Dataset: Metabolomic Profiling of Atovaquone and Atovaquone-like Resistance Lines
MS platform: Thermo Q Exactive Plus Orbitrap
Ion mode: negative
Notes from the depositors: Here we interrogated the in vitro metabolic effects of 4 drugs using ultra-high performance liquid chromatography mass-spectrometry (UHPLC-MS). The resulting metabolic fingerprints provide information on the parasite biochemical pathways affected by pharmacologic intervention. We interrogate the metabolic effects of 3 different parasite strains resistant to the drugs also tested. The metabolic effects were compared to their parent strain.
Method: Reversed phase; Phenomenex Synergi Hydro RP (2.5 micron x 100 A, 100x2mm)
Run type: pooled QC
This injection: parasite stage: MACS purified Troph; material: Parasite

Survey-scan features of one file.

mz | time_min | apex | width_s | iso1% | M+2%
116.921 | 6.93 | 1.4e5 | 16 | - | -
134.047 | 6.93 | 1.3e5 | 29 | - | -
198.893 | 6.93 | 1.3e5 | 16 | - | -
215.965 | 6.93 | 1.1e5 | 13 | - | -
345.835 | 6.93 | 9.3e4 | 7 | - | -
96.960 | 6.94 | 4.5e5 | 2 | - | -
608.836 | 6.94 | 4.1e5 | 17 | - | -
706.813 | 6.94 | 2.1e5 | 20 | - | -
132.923 | 6.94 | 1.6e5 | 43 | - | -
96.986 | 6.94 | 1.5e5 | 5 | - | -
96.960 | 6.95 | 6.0e5 | 2 | - | -
294.871 | 6.95 | 2.0e5 | 16 | 10 | -
96.952 | 6.95 | 1.7e5 | 5 | - | -
101.934 | 6.95 | 1.1e5 | 17 | - | -
118.927 | 6.96 | 2.0e5 | 29 | - | -
292.871 | 6.96 | 1.2e5 | 4 | - | -
96.979 | 6.97 | 7.3e5 | 3 | - | -
195.051 | 6.97 | 5.9e5 | 29 | - | -
197.895 | 6.97 | 4.7e5 | 22 | - | -
132.947 | 6.97 | 2.5e5 | 3 | - | -
624.801 | 6.97 | 2.4e5 | 29 | - | -
639.765 | 6.97 | 1.7e5 | 25 | - | -
96.950 | 6.97 | 1.6e5 | 5 | - | -
96.981 | 6.98 | 2.4e5 | 2 | - | -
96.986 | 6.98 | 2.4e5 | 2 | - | -
194.901 | 6.98 | 2.0e5 | 4 | - | -
443.811 | 6.98 | 1.4e5 | 14 | - | -
158.925 | 6.99 | 5.3e5 | 5 | - | -
541.024 | 6.99 | 3.0e5 | 14 | - | -
281.124 | 6.99 | 1.0e5 | 8 | - | -
443.047 | 7.00 | 5.7e5 | 15 | - | -
194.975 | 7.00 | 3.1e5 | 6 | - | -
346.074 | 7.01 | 2.5e5 | 16 | - | -
96.952 | 7.01 | 3.0e5 | 5 | - | -
96.950 | 7.01 | 2.2e5 | 3 | - | -
96.986 | 7.02 | 3.4e5 | 4 | - | -
119.035 | 7.02 | 3.1e5 | 29 | - | -
736.978 | 7.02 | 2.1e5 | 12 | - | -
194.994 | 7.02 | 1.5e5 | 5 | - | -
496.863 | 7.03 | 4.0e5 | 24 | - | -
96.987 | 7.03 | 3.8e5 | 5 | - | -
96.953 | 7.03 | 3.2e5 | 3 | - | -
639.001 | 7.03 | 2.8e5 | 12 | 18 | -
194.926 | 7.03 | 2.7e5 | 2 | - | -
194.897 | 7.03 | 1.7e5 | 7 | - | -
292.886 | 7.03 | 1.1e5 | 2 | - | -
194.910 | 7.03 | 9.8e4 | 5 | - | -
444.051 | 7.03 | 9.5e4 | 13 | - | -
177.940 | 7.04 | 1.3e5 | 10 | - | -
254.913 | 7.04 | 9.9e4 | 24 | - | -
194.973 | 7.05 | 4.5e5 | 14 | - | -
398.886 | 7.05 | 3.7e5 | 25 | - | -
96.986 | 7.05 | 3.4e5 | 4 | - | -
292.972 | 7.05 | 1.7e5 | 15 | - | -
495.866 | 7.05 | 1.2e5 | 24 | - | -
176.959 | 7.05 | 1.1e5 | 10 | - | -
194.919 | 7.07 | 4.0e5 | 3 | - | -
96.950 | 7.07 | 2.4e5 | 4 | - | -
194.995 | 7.07 | 2.0e5 | 7 | - | -
96.942 | 7.07 | 1.3e5 | 2 | - | -
397.890 | 7.07 | 1.1e5 | 25 | - | -
402.092 | 7.08 | 1.2e5 | 13 | - | -
304.115 | 7.09 | 2.1e5 | 10 | - | -
716.006 | 7.09 | 1.6e5 | 19 | - | -
195.952 | 7.09 | 1.3e5 | 14 | - | -
765.036 | 7.10 | 2.5e5 | 7 | - | -
194.897 | 7.10 | 2.0e5 | 5 | - | -
117.929 | 7.11 | 7.3e5 | 6 | - | -
139.980 | 7.11 | 5.5e5 | 16 | - | -
569.082 | 7.11 | 3.8e5 | 6 | 17 | -
176.056 | 7.11 | 3.2e5 | 12 | - | -
194.981 | 7.11 | 2.4e5 | 9 | - | -
194.911 | 7.11 | 2.0e5 | 5 | - | -
184.985 | 7.11 | 1.1e5 | 16 | - | -
195.023 | 7.11 | 9.5e4 | 16 | - | -
531.126 | 7.12 | 3.9e5 | 6 | 20 | -
194.907 | 7.12 | 1.1e5 | 14 | - | -
667.059 | 7.13 | 2.6e5 | 6 | - | -
194.995 | 7.13 | 2.1e5 | 4 | 45 | -
194.918 | 7.14 | 6.2e5 | 5 | - | -
293.927 | 7.14 | 4.3e5 | 21 | - | -
292.872 | 7.14 | 2.2e5 | 11 | - | -
176.912 | 7.14 | 1.8e5 | 12 | - | -
96.952 | 7.15 | 5.6e5 | 4 | - | -
96.987 | 7.15 | 5.3e5 | 4 | - | -
97.105 | 7.15 | 2.1e5 | 6 | - | -
97.059 | 7.15 | 2.0e5 | 7 | - | -
300.909 | 7.15 | 1.0e5 | 24 | - | -
96.834 | 7.16 | 3.8e5 | 6 | - | -
194.559 | 7.16 | 1.5e5 | 13 | - | -
392.905 | 7.18 | 7.2e5 | 21 | - | -
96.982 | 7.18 | 6.0e5 | 7 | - | -
96.986 | 7.18 | 5.1e5 | 2 | - | -
97.974 | 7.18 | 4.5e5 | 20 | - | -
96.955 | 7.18 | 3.0e5 | 3 | - | -
96.956 | 7.18 | 2.4e5 | 7 | - | -
101.061 | 7.18 | 1.2e5 | 25 | - | -
201.017 | 7.18 | 1.1e5 | 21 | - | -
96.980 | 7.19 | 6.9e5 | 8 | - | -
96.958 | 7.19 | 6.5e5 | 6 | - | -
96.989 | 7.19 | 3.9e5 | 6 | - | -
96.981 | 7.19 | 3.7e5 | 4 | - | -
537.738 | 7.19 | 2.3e5 | 19 | - | -
782.808 | 7.19 | 2.3e5 | 17 | - | -
133.014 | 7.19 | 2.1e5 | 34 | - | -
588.858 | 7.19 | 1.6e5 | 22 | - | -
96.953 | 7.20 | 3.5e5 | 2 | - | -
343.020 | 7.20 | 2.9e5 | 10 | - | -
194.891 | 7.21 | 1.3e5 | 9 | - | -
96.996 | 7.22 | 1.7e5 | 5 | - | -
292.977 | 7.22 | 1.1e5 | 10 | - | -
96.989 | 7.22 | 3.4e5 | 6 | - | -
194.913 | 7.22 | 1.4e5 | 6 | - | -
194.889 | 7.22 | 1.1e5 | 14 | - | -
96.987 | 7.23 | 4.1e5 | 7 | - | -
220.943 | 7.23 | 2.5e5 | 29 | - | -
96.950 | 7.23 | 2.4e5 | 4 | - | -
154.975 | 7.23 | 2.3e5 | 23 | - | -
116.921 | 7.23 | 1.5e5 | 5 | - | -
391.905 | 7.23 | 1.4e5 | 21 | - | -
187.001 | 7.23 | 1.2e5 | 11 | - | -
160.935 | 7.24 | 6.3e5 | 4 | - | -
139.980 | 7.24 | 5.2e5 | 11 | - | -
96.952 | 7.24 | 4.1e5 | 5 | - | -
114.934 | 7.24 | 4.0e5 | 22 | - | -
251.071 | 7.24 | 2.8e5 | 6 | - | -
119.035 | 7.24 | 2.5e5 | 9 | - | -
722.989 | 7.24 | 1.7e5 | 6 | - | -
194.982 | 7.24 | 1.5e5 | 4 | - | -
172.098 | 7.24 | 1.5e5 | 19 | - | -
625.012 | 7.24 | 1.3e5 | 5 | - | -
140.986 | 7.25 | 3.9e5 | 5 | - | -
96.982 | 7.25 | 3.1e5 | 2 | - | -
96.990 | 7.25 | 1.8e5 | 3 | - | -
527.035 | 7.25 | 1.2e5 | 6 | - | -
194.993 | 7.25 | 1.1e5 | 4 | - | -
194.996 | 7.25 | 9.8e4 | 14 | - | -
122.966 | 7.27 | 3.2e5 | 28 | - | -
757.920 | 7.27 | 2.8e5 | 22 | - | -
96.953 | 7.27 | 2.3e5 | 2 | - | -
308.978 | 7.28 | 3.0e5 | 11 | - | -
96.990 | 7.28 | 1.4e5 | 2 | - | -
103.040 | 7.29 | 4.3e5 | 28 | - | -
89.024 | 7.29 | 3.5e5 | 34 | 5 | -
193.035 | 7.29 | 2.3e5 | 13 | 12 | -
417.020 | 7.29 | 9.5e4 | 7 | - | -
96.987 | 7.30 | 1.8e5 | 5 | - | -
190.965 | 7.30 | 1.3e5 | 6 | - | -
194.919 | 7.31 | 1.8e5 | 5 | - | -
319.043 | 7.31 | 1.4e5 | 8 | - | -
650.930 | 7.33 | 6.3e5 | 6 | 6 | -
748.907 | 7.33 | 2.0e5 | 6 | - | -
194.901 | 7.33 | 1.5e5 | 11 | - | -
161.936 | 7.33 | 1.0e5 | 11 | - | -
617.029 | 7.35 | 3.5e5 | 6 | 14 | -
237.061 | 7.35 | 2.1e5 | 11 | - | -
194.918 | 7.35 | 1.5e5 | 5 | - | -
715.006 | 7.35 | 1.4e5 | 6 | - | -
199.001 | 7.35 | 1.2e5 | 7 | - | -
118.927 | 7.35 | 1.1e5 | 4 | - | -
770.889 | 7.35 | 9.2e4 | 6 | - | -
216.961 | 7.36 | 3.0e5 | 12 | - | -
574.935 | 7.37 | 4.2e5 | 6 | 9 | -
172.134 | 7.37 | 2.5e5 | 5 | - | -
672.912 | 7.37 | 1.8e5 | 6 | - | -
358.948 | 7.37 | 1.3e5 | 6 | - | -
121.031 | 7.37 | 1.1e5 | 19 | - | -
476.958 | 7.38 | 2.8e5 | 6 | - | -
269.923 | 7.38 | 2.1e5 | 7 | - | -
291.989 | 7.38 | 1.9e5 | 9 | - | -
327.169 | 7.38 | 9.2e4 | 9 | - | -
254.959 | 7.39 | 5.6e5 | 11 | - | -
88.048 | 7.39 | 3.1e5 | 14 | - | -
96.960 | 7.39 | 2.8e5 | 3 | - | -
174.113 | 7.39 | 2.6e5 | 5 | 7 | -
249.978 | 7.39 | 2.4e5 | 9 | - | -
378.981 | 7.39 | 2.4e5 | 6 | - | -
204.124 | 7.39 | 2.0e5 | 17 | - | -
330.870 | 7.39 | 1.7e5 | 10 | - | -
304.230 | 7.39 | 1.6e5 | 7 | - | -
428.847 | 7.39 | 1.6e5 | 9 | - | -
290.217 | 7.39 | 1.4e5 | 8 | - | -
263.993 | 7.39 | 1.3e5 | 7 | - | -
234.135 | 7.39 | 1.3e5 | 9 | - | -
341.025 | 7.39 | 1.2e5 | 9 | - | -
100.040 | 7.39 | 9.5e4 | 14 | - | -
191.073 | 7.40 | 2.0e5 | 11 | - | -
158.939 | 7.42 | 3.0e5 | 6 | - | -
190.965 | 7.42 | 2.1e5 | 6 | - | -
192.088 | 7.42 | 9.7e4 | 21 | - | -
162.931 | 7.43 | 4.4e5 | 4 | - | -
348.158 | 7.43 | 2.3e5 | 4 | 15 | -
386.114 | 7.43 | 1.8e5 | 4 | 16 | -
131.944 | 7.43 | 1.7e5 | 43 | - | -
112.986 | 7.43 | 1.6e5 | 24 | - | -
107.013 | 7.43 | 1.4e5 | 4 | - | -
116.921 | 7.43 | 1.2e5 | 13 | - | -
484.091 | 7.43 | 1.0e5 | 4 | - | -
210.901 | 7.43 | 9.8e4 | 6 | - | -
288.137 | 7.43 | 9.3e4 | 4 | - | -
